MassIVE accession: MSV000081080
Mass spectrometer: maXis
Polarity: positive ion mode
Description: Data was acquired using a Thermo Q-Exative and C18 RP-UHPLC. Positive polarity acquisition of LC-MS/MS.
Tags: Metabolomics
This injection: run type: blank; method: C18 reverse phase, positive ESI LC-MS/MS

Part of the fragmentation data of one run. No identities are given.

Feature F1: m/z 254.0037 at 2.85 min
Major, > 50 %:
234.9507
Moderate, 10–50 %:
198.9312 216.9410 235.9533 236.9472
Minor, ≤ 10 %:
85.0282 99.0436 115.9570 132.0834 132.0993 136.0029 147.9192 151.0400 152.9506 160.0012 160.0238 163.9709 165.0521 177.0598 184.9952 185.0142 199.9312 208.9264 212.9326 214.9589 217.9401 222.9272 229.0023 230.9386 231.9236 233.9139 236.0174 236.9061 238.9102 241.9384 242.9172

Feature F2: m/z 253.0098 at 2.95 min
Major, > 50 %:
234.9511
Moderate, 10–50 %:
198.9302 199.9305 216.9382 218.9423 235.9511 236.9465
Minor, ≤ 10 %:
73.9980 78.8726 96.0903 99.9858 121.0291 128.9242 134.9431 145.9336 147.0500 158.9242 161.9534 173.0057 175.1261 180.9187 183.9125 183.9691 195.0291 200.9290 210.9526 214.9122 220.9074 222.9301 223.9285 230.9325 231.9420 233.0421 233.1605 245.9219 251.1556

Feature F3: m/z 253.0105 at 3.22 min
Major, > 50 %:
234.9519
Moderate, 10–50 %:
140.9174 198.9314 216.9416 218.9364 235.9525
Minor, ≤ 10 %:
79.0546 133.0515 137.0039 150.9666 152.9492 158.9242 163.0278 167.0807 171.9234 173.1010 175.1813 176.9265 179.9415 182.0650 182.0943 183.9125 185.9241 185.9915 188.9612 192.9251 193.9204 199.9321 211.9557 217.9361 221.9369 231.9384 236.9492 237.0835 239.9357 242.9227

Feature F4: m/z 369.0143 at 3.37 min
Major, > 50 %:
138.9889 145.0966 173.9468 176.9407 201.9300 207.9547 229.9266 230.9287 238.1530 243.9384 251.9691 271.9342 280.9764 287.9570 288.9856 297.9872 302.9291 311.0551 323.2330 339.2198 348.9993 351.9697 360.3768

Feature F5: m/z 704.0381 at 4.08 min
Major, > 50 %:
644.0096
Moderate, 10–50 %:
84.9586 151.0375 250.1453 312.8423 364.3351 393.2196 423.8278 445.3345 479.8373 481.7946 495.3235 498.1325 510.2919 522.4616 546.8127 548.2641 549.7546 552.0783 552.8073 572.5317 580.1389 582.3148 586.3373 591.2955 593.7542 602.1343 610.3873 619.1461 639.4020 645.0093
Minor, ≤ 10 %:
410.8205 526.8146 555.2592 590.2860 633.6092

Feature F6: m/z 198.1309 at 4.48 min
Major, > 50 %:
156.9607 174.9734
Moderate, 10–50 %:
78.9857 96.9360 106.9921 119.0102 119.0379 120.9526 131.0117 136.9295 138.9535 157.9598 168.0694 168.9492 170.9629 175.9743 194.9821
Minor, ≤ 10 %:
60.0292 78.0308 92.9497 98.9882 105.0067 116.9309 116.9760 120.0578 121.9560 125.0423 137.9480 148.0256 149.0993 158.9657 161.9635 176.9755 180.9402 182.1187 192.9881

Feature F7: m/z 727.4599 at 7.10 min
Major, > 50 %:
727.4586
Minor, ≤ 10 %:
171.0668 214.9908 216.0910 283.1030 306.0962 340.2053 340.8950 344.1389 364.0732 364.8208 373.2414 387.8374 392.1362 397.2309 437.1831 440.8152 446.2746 467.1328 497.8130 502.7530 516.0967 517.7283 518.7873 530.2193 554.7625 573.2642 581.7726 595.1450 610.2790 612.2450 648.0771 655.7618 661.4861 716.0107 725.1687

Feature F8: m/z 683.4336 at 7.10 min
Major, > 50 %:
683.4342
Minor, ≤ 10 %:
199.0812 214.1086 246.9641 287.1715 345.2307 350.1586 360.8410 369.2425 373.1684 381.1328 383.8739 388.0019 396.3162 419.2318 419.3458 426.8615 432.1350 437.3244 441.7965 459.1753 473.9418 534.7838 544.9825 551.3684 563.2274 576.7346 577.8331 590.7786 594.8201 597.3196 602.6468 611.6942 623.0995 625.7721 674.2991

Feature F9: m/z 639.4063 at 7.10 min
Major, > 50 %:
639.4088
Minor, ≤ 10 %:
101.0618 191.0245 245.0154 271.1535 297.0687 300.8838 301.1367 313.2115 323.0328 326.9609 328.1912 331.1659 335.1226 335.2005 338.8646 339.2263 371.2239 381.1212 402.3066 410.8324 433.7730 442.8250 455.8034 456.8184 461.1668 473.8033 476.8328 503.8010 528.2893 553.7422 583.7211 600.3163 602.0955 623.0400 636.4043

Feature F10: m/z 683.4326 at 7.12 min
Major, > 50 %:
683.4335
Minor, ≤ 10 %:
152.0654 243.1149 282.0538 295.1395 321.1417 324.8470 345.2364 355.2253 357.2364 387.3680 390.8462 403.9593 404.8708 408.0530 413.2094 421.8207 425.5157 437.1625 442.7709 451.7426 460.3818 461.0176 474.8513 480.0944 490.9532 521.2900 537.2048 573.3454 589.1999 641.4245 655.8640 667.8981 671.1130 676.3038 681.1877

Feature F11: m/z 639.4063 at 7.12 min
Major, > 50 %:
639.4072
Minor, ≤ 10 %:
139.0687 140.9552 183.0966 194.9294 214.9093 235.1957 244.1264 257.0434 322.8829 324.2203 337.2054 342.8838 357.2281 357.2418 366.3262 371.8679 375.2438 389.8525 398.8651 401.1194 406.1678 406.2199 420.8332 426.8494 468.0357 475.4666 487.8128 489.9098 494.7972 501.8621 517.1769 523.2526 527.7962 578.8756 624.6342

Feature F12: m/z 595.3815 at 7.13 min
Major, > 50 %:
595.3811
Minor, ≤ 10 %:
169.0474 199.1015 233.0907 244.0829 252.9136 271.1733 288.1697 289.1525 292.9680 293.3526 301.1413 311.2094 312.8852 314.1587 317.2401 328.8904 336.8587 338.9014 345.2416 350.0103 357.2326 372.8537 375.2394 402.8347 442.7751 442.9675 443.2813 453.7856 467.0944 474.4745 487.8702 520.7772 542.6000 543.3640 562.4023

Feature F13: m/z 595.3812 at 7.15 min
Major, > 50 %:
595.3827
Minor, ≤ 10 %:
111.0563 184.1122 185.0088 232.1054 243.1180 270.9148 293.2097 294.9133 303.1454 313.1449 313.2117 315.2274 333.8809 345.2401 346.9192 359.8451 377.0342 403.3643 406.8413 414.8396 420.3482 435.1615 448.9118 450.8051 453.8874 456.8229 470.1111 479.7422 488.8149 525.5198 531.2914 540.1348 541.0361 552.1066 558.8065

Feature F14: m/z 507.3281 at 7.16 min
Major, > 50 %:
507.3295
Minor, ≤ 10 %:
127.0331 155.0676 156.0801 158.0608 171.0605 184.1014 200.0952 205.0950 212.9235 223.0579 230.1108 232.0969 233.1363 251.0707 252.9073 262.1007 267.1552 300.9982 322.8806 329.8826 341.1706 351.8650 356.9660 371.3851 371.8680 374.7987 384.2439 392.8139 404.1155 416.0836 421.2179 440.4941 442.7919 450.8389 495.0760

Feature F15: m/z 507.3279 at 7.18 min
Major, > 50 %:
507.3275
Minor, ≤ 10 %:
96.0513 106.0647 111.0395 115.9548 127.0398 158.0883 171.0641 199.0869 232.0902 243.1149 259.1321 271.1700 272.8848 301.9197 306.8516 319.1469 325.9300 326.8745 339.2290 341.3064 351.3654 361.1736 363.1598 369.3726 370.8795 381.1841 381.3465 389.8486 396.8508 427.7658 433.4876 436.1863 442.8127 449.1141 505.3419

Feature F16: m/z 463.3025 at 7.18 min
Major, > 50 %:
463.3018
Minor, ≤ 10 %:
93.0705 98.0312 106.0667 111.0499 126.0647 127.0342 156.0776 164.9238 186.0811 200.1486 209.1576 218.0713 221.0079 240.0128 267.2299 284.8888 313.2116 321.2026 329.8855 336.3773 337.1606 339.1523 339.2175 357.1720 372.8614 375.2529 385.1800 393.1894 394.9048 402.1713 403.1720 403.2205 408.9330 417.1831 446.8588

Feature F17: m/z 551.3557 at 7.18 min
Major, > 50 %:
551.3565
Moderate, 10–50 %:
345.2373 357.2419
Minor, ≤ 10 %:
127.0308 141.0473 155.0684 157.0477 168.1826 184.0258 230.9297 237.0132 238.9176 252.9736 261.1746 292.9000 311.8831 312.8318 313.8875 339.2153 339.9012 345.1847 346.2233 389.1150 427.3383 429.2967 439.8476 440.5399 454.7856 455.1291 471.1849 484.1145 505.1408 506.8132 517.3171 520.2239 546.3621

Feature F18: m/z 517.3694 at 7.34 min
Major, > 50 %:
517.3703
Moderate, 10–50 %:
109.1039 207.1041 321.9797 345.2354
Minor, ≤ 10 %:
140.0338 217.1064 217.1914 228.9361 229.0745 229.9418 234.9031 245.2240 277.2124 298.2212 309.3849 317.1998 334.8622 337.2017 343.2146 354.0309 355.2139 359.4113 368.8302 382.1932 389.2050 399.1708 400.3990 402.8452 406.8651 438.9224 450.8091 452.7867 457.1882 471.2927 515.3676

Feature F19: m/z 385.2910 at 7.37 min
Major, > 50 %:
385.2904
Moderate, 10–50 %:
105.0690 149.1378 290.0828 290.8994 293.9078 324.3324 339.2215 357.2287
Minor, ≤ 10 %:
127.0868 129.1321 137.0644 167.0681 201.0467 213.0452 220.9428 240.3022 247.9304 269.9110 273.0982 275.0993 275.1223 287.1446 303.1799 314.2044 319.2140 321.1981 324.3848 327.1764 327.2288 341.0930 343.1671 344.2249 345.2325 359.2455 360.2107

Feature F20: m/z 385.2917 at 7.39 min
Major, > 50 %:
385.2919
Moderate, 10–50 %:
97.9938 142.9971 162.0622 165.0674 189.1252 199.1009 200.9510 203.0616 210.1564 223.0578 225.0008 234.8970 239.2342 247.9305 259.1224 260.9112 271.1209 314.2080 319.1927 324.3285 327.2268 328.2430 329.1788 330.8617 338.3417 341.1778 355.2076 357.2814 359.1965 360.1929 373.2316 377.2013 382.4342
Minor, ≤ 10 %:
293.9999 309.2066

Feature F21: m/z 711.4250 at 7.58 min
Major, > 50 %:
711.4280
Moderate, 10–50 %:
118.9865 338.8578 349.2375 400.8293 401.1995 413.8889 545.0808 557.2712 570.7784 580.8389 708.4622 709.4096
Minor, ≤ 10 %:
176.1432 199.0927 240.9193 267.0515 301.1602 370.9832 390.8545 399.8667 419.8432 452.8253 458.8821 459.2100 550.7738 552.4289 565.7220 573.7269 612.7428 629.7028 649.4706 666.4250 680.4312 691.4533 707.4941

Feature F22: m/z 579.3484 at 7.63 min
Major, > 50 %:
579.3485
Moderate, 10–50 %:
301.1424
Minor, ≤ 10 %:
90.9728 98.8854 139.0417 155.0388 183.0645 183.1021 199.0899 213.1094 216.0915 221.0081 241.1076 243.0903 243.9092 271.1539 292.8526 302.1396 309.8960 319.1540 328.1304 361.9186 363.3339 364.8593 378.7851 416.8384 424.8192 453.2061 494.2407 498.8254 516.3458 527.7693 536.1461 553.2286 576.4108 576.4442

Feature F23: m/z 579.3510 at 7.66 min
Major, > 50 %:
579.3492
Moderate, 10–50 %:
215.0234 252.9075 301.1416 302.8914 445.8302 576.4191 577.4139
Minor, ≤ 10 %:
74.8866 97.1025 121.0205 158.9595 217.0614 251.0992 280.9201 288.1531 294.9315 301.2102 305.2069 312.8848 334.0918 338.8651 345.1997 348.8252 369.3882 372.8656 373.2150 377.8649 390.8544 394.8696 405.1672 437.1941 453.2103 462.7313 495.2621 505.3021

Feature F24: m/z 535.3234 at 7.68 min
Major, > 50 %:
535.3265
Moderate, 10–50 %:
120.0776 135.1189 155.0324 158.9670 166.9167 172.0435 189.0489 243.0841 258.0103 263.1221 267.1581 285.1642 301.1364 303.1866 343.2219 353.8481 383.1344 532.3870 533.3913
Minor, ≤ 10 %:
132.9577 163.1169 172.0826 238.8502 281.8872 288.1159 336.9645 352.3763 359.8697 372.2440 391.3180 406.1882 415.1152 506.8159 512.2147 531.4842

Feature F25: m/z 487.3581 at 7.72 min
Major, > 50 %:
487.3597
Moderate, 10–50 %:
240.9202
Minor, ≤ 10 %:
121.0642 128.1154 134.1062 176.9197 183.0321 183.1128 212.9787 216.9192 220.9283 230.1108 249.0808 255.0585 269.2226 279.0804 284.2618 301.1397 303.2003 304.3288 321.1992 323.1832 324.8579 349.1704 352.8763 373.2763 373.8411 377.2158 388.2803 388.7780 394.8181 403.7997 416.9966 447.8555 460.7020 468.8191

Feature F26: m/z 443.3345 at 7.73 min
Major, > 50 %:
443.3313
Moderate, 10–50 %:
303.1956 359.2482 360.8639
Minor, ≤ 10 %:
118.9734 158.9641 159.0972 161.0137 164.9295 174.9848 187.0314 212.9206 218.9411 222.9034 240.9126 267.2072 270.8460 272.0349 280.2705 287.2155 295.1395 301.1292 301.2603 309.0634 313.2116 319.1857 323.2260 350.8625 368.1324 377.1886 385.8670 393.1882 395.2130 419.0286 420.3481 428.8685

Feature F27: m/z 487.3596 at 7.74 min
Major, > 50 %:
487.3584
Moderate, 10–50 %:
232.9359 240.9222 291.9312 324.8434 332.3641 370.8757 433.2352
Minor, ≤ 10 %:
112.0515 203.1154 210.1305 216.9337 218.9146 222.9060 233.0695 260.9947 262.9284 263.1670 276.2712 278.1014 303.1783 311.8726 315.2344 326.9357 348.8360 360.3618 367.1447 383.8507 395.2133 404.8148 416.3065 443.2688 445.1417 451.2188 451.3328 485.0904

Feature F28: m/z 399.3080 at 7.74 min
Major, > 50 %:
399.3072
Moderate, 10–50 %:
97.9958 105.0068 175.1208 185.9482 203.1438 211.1664 270.0189 278.8977 284.8888 291.9006 333.8735 379.3132
Minor, ≤ 10 %:
130.9821 132.9943 146.1018 177.1656 199.0898 207.2100 217.0887 232.9390 245.1058 246.9174 253.0179 265.8862 288.1798 294.7776 296.2996 311.3012 316.8282 335.0624 346.7932 347.2079 361.2220 369.7624 397.3119

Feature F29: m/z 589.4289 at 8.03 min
Major, > 50 %:
589.4300
Moderate, 10–50 %:
311.2587
Minor, ≤ 10 %:
199.0001 227.0901 233.9201 235.1318 255.0576 261.1490 268.0040 282.8759 302.1064 305.2589 307.2036 308.2044 311.1974 313.2153 317.1221 318.1921 322.9724 327.2198 330.0344 345.2328 406.1841 407.2104 411.2560 417.8454 418.8416 422.6829 447.7629 454.7943 459.7510 460.8188 475.1288 511.5639 535.4235 587.4595

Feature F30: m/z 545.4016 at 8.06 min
Major, > 50 %:
545.4034
Moderate, 10–50 %:
328.2240 336.0823 342.8914 344.2032 390.0688 393.0860 527.3354
Minor, ≤ 10 %:
81.0665 105.0326 148.9851 213.0716 240.9810 241.9139 244.1732 273.1150 276.8995 283.2372 298.8810 301.1536 325.2093 331.9405 343.2118 359.2422 362.1682 366.1705 371.1708 371.2578 373.2457 382.8740 387.2548 391.2200 425.1220 501.1769 519.2092 543.3138

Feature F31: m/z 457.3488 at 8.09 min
Major, > 50 %:
457.3500
Minor, ≤ 10 %:
117.0665 128.1042 140.9624 147.1199 184.9711 185.0414 197.0978 203.0278 203.0646 207.1788 227.2011 236.8972 238.0245 253.9202 288.0147 295.0749 298.1597 301.1467 321.2386 335.1646 336.1917 340.2205 343.4218 355.1956 356.1854 356.2155 366.8480 368.2277 391.4206 400.8296 412.2970 414.0993 418.8501 423.2800 454.3295

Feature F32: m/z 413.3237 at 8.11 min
Major, > 50 %:
413.3233
Moderate, 10–50 %:
411.4742
Minor, ≤ 10 %:
83.0491 119.0840 138.9141 146.0154 149.0066 174.9868 175.0210 180.0589 186.0459 187.0261 191.0741 195.0100 234.8971 240.9192 241.0527 243.1273 245.1183 255.1062 274.0981 277.2866 300.8866 311.1184 313.2077 317.0725 320.8964 322.1869 322.6938 323.8697 327.2347 330.6811 343.2116 345.1848 355.2104 391.1491

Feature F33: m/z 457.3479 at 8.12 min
Major, > 50 %:
457.3478
Moderate, 10–50 %:
120.9854 153.1386 165.1390 200.2021 263.2413 280.9568 281.1799 313.2786 350.8217
Minor, ≤ 10 %:
107.0806 121.0970 123.0474 143.0685 171.1034 183.0913 190.0944 212.1642 218.2150 221.0465 234.9306 298.8499 307.0781 321.2419 339.2237 344.2178 345.2439 353.2540 356.1552 373.2364 391.1727 394.8417 399.1970 410.1481 415.0543 415.2568

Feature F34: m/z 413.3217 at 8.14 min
Major, > 50 %:
413.3246
Moderate, 10–50 %:
75.9362 97.0652 101.0200 115.0533 134.9733 135.0841 149.0408 156.9955 162.9925 165.0675 173.0566 221.0110 221.0731 232.1085 238.9454 255.2034 265.1219 265.1510 276.8895 279.1605 292.0671 299.1284 300.8809 320.8608 326.2137 327.2270 338.8796 340.2130 343.2219 345.2400 372.1633 396.3205 411.4741
Minor, ≤ 10 %:
240.9130 301.1435

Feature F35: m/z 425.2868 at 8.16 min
Major, > 50 %:
425.2871
Moderate, 10–50 %:
151.0816 324.3321
Minor, ≤ 10 %:
136.9342 156.9780 173.0305 174.9605 188.9832 220.9364 231.9813 233.8654 240.9196 242.9166 264.1517 266.9181 278.9177 288.2002 293.1791 298.2694 314.2290 321.8622 331.1476 331.2526 337.1819 338.3455 339.2200 341.2441 342.2548 348.8065 354.2332 366.2541 373.2359 385.2543 401.8486 422.3846 423.1898

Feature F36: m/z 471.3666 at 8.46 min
Major, > 50 %:
471.3663
Moderate, 10–50 %:
80.9519 111.0793 125.0935 146.9875 175.1472 191.0220 194.9101 218.9353 222.9065 239.2374 240.9161 273.1215 286.2058 299.2006 300.8776 313.2153 314.2047 331.2201 343.2193 343.7644 346.2531 351.2538 368.2008 387.1609 391.7942 425.0937 446.6573
Minor, ≤ 10 %:
193.1158 200.9286 219.2119 313.2963 335.2555 345.2480 355.2854 402.2632

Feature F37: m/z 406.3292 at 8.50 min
Major, > 50 %:
360.3228 406.3243
Moderate, 10–50 %:
213.0107 361.3209
Minor, ≤ 10 %:
126.0291 136.0587 182.1189 193.0137 194.9407 215.1456 216.1820 221.1175 237.2246 240.9145 250.1802 251.0078 273.1379 277.0418 315.8137 319.1862 326.2210 328.6530 331.1224 333.2097 336.2499 339.2179 349.1334 356.1854 357.1653 357.2254 358.3053 359.3213 360.0716 360.2413 360.4256 369.2010

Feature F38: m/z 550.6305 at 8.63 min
Major, > 50 %:
550.6255
Moderate, 10–50 %:
298.3556
Minor, ≤ 10 %:
163.1473 184.0421 185.0142 189.9543 193.0191 193.0467 200.9216 209.0487 214.0709 218.9364 223.0579 235.0830 278.9110 301.2160 302.2688 327.2236 343.2153 345.2180 357.2365 360.0375 373.1572 382.2867 398.8375 413.1489 417.1995 421.3270 433.1779 458.8094 472.7533 503.3375 516.2462 530.2518 531.3448 536.9011

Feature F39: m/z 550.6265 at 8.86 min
Major, > 50 %:
550.6258
Minor, ≤ 10 %:
90.9766 164.9271 184.8898 186.9066 188.2025 189.0517 196.8885 208.8877 210.9760 211.2301 216.8666 241.9263 243.9310 257.2477 265.9448 278.2178 278.9212 280.9101 288.2341 290.0968 298.3472 315.1938 326.1385 338.8725 344.2180 345.2294 347.9755 355.6604 366.3799 400.8811 503.4627 515.2624 546.2418 547.5079 548.5441

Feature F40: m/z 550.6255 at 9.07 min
Major, > 50 %:
550.6264
Minor, ≤ 10 %:
93.0723 119.0860 143.1206 162.9972 163.9122 169.1610 177.1257 180.1707 184.8863 189.0075 193.0713 214.0997 215.1044 219.0968 246.9515 255.0518 257.2153 262.8637 266.9697 285.1368 298.3443 300.1947 309.2832 337.0664 374.2442 400.2317 412.2840 413.2210 471.3570 504.1131 505.3770 508.3892 541.9467 547.4875 548.7571
